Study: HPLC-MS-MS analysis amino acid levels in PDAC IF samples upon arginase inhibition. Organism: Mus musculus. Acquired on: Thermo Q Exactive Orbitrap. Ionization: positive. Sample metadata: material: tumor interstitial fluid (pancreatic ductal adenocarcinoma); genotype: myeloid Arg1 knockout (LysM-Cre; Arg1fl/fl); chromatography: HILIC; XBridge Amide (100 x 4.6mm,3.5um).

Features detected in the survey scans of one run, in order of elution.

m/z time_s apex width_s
440.337 359 4.3e5 10
492.771 359 1.3e5 10
438.320 359 9.9e4 9
339.240 359 6.1e4 7
316.920 359 5.8e4 55
286.212 359 5.5e4 10
448.745 359 4.8e4 10
245.100 359 4.2e4 13
240.232 359 4.2e4 7
144.175 359 4.0e4 13
288.253 359 3.3e4 16
323.266 359 3.3e4 6
93.045 359 3.0e4 48
134.071 359 2.6e4 23
261.074 359 2.6e4 7
480.308 360 5.3e5 9
250.093 360 3.3e5 12
300.289 360 1.5e5 9
480.344 360 1.3e5 9
330.249 360 1.2e5 13
470.757 360 8.7e4 13
388.269 360 7.9e4 16
335.221 360 5.1e4 19
436.282 360 3.8e4 7
290.232 360 3.4e4 26
321.196 360 3.2e4 7
474.637 360 2.8e4 7
478.292 362 5.9e5 9
300.199 362 5.7e5 9
466.329 362 2.0e5 7
414.321 362 1.9e5 9
328.248 362 1.1e5 12
340.248 362 1.1e5 10
317.189 362 1.0e5 9
456.316 362 7.2e4 12
490.291 362 6.8e4 9
410.266 362 4.8e4 6
272.197 362 3.4e4 9
481.222 362 3.1e4 13
477.245 363 9.1e4 10
434.180 363 7.6e4 10
492.249 363 6.0e4 6
319.115 363 5.3e4 16
118.830 363 4.0e4 9
368.264 363 3.4e4 9
186.828 363 3.1e4 15
440.313 365 1.6e5 7
430.338 365 1.1e5 12
459.351 365 9.8e4 9
412.305 365 9.5e4 7
372.285 365 7.2e4 10
452.277 365 5.5e4 9
476.276 365 5.4e4 10
412.290 365 5.0e4 12
433.220 365 4.6e4 9
417.246 365 3.0e4 9
461.272 365 2.7e4 6
337.125 365 2.7e4 9
316.248 366 4.3e5 7
388.305 366 3.4e5 7
234.917 366 2.2e5 58
182.190 366 1.2e5 9
338.232 366 9.4e4 6
276.199 366 6.6e4 7
203.139 366 4.4e4 15
266.930 366 3.9e4 12
382.258 366 3.8e4 9
392.905 366 2.9e4 10
96.922 368 5.2e5 13
274.183 368 3.1e5 7
80.948 368 2.7e5 12
386.290 368 2.2e5 7
282.191 368 1.4e5 7
260.222 368 3.8e4 22
261.131 368 3.5e4 10
172.851 368 3.1e4 10
303.120 369 2.8e5 7
314.232 369 2.5e5 6
289.223 369 2.3e5 9
384.274 369 1.8e5 7
98.919 369 1.5e5 16
259.176 369 1.4e5 9
198.010 369 8.8e4 30
168.113 369 8.8e4 9
360.958 369 7.0e4 16
181.020 369 6.5e4 12
453.209 369 6.1e4 18
208.144 369 5.8e4 10
478.399 369 5.6e4 6
121.974 369 5.5e4 18
183.113 369 5.4e4 12
250.956 369 5.0e4 12
231.170 369 4.9e4 7
269.126 369 4.7e4 7
156.984 369 4.7e4 36
266.196 369 4.6e4 15
354.985 369 4.2e4 7
217.166 369 4.0e4 7
497.235 369 3.4e4 16
253.152 369 3.3e4 6
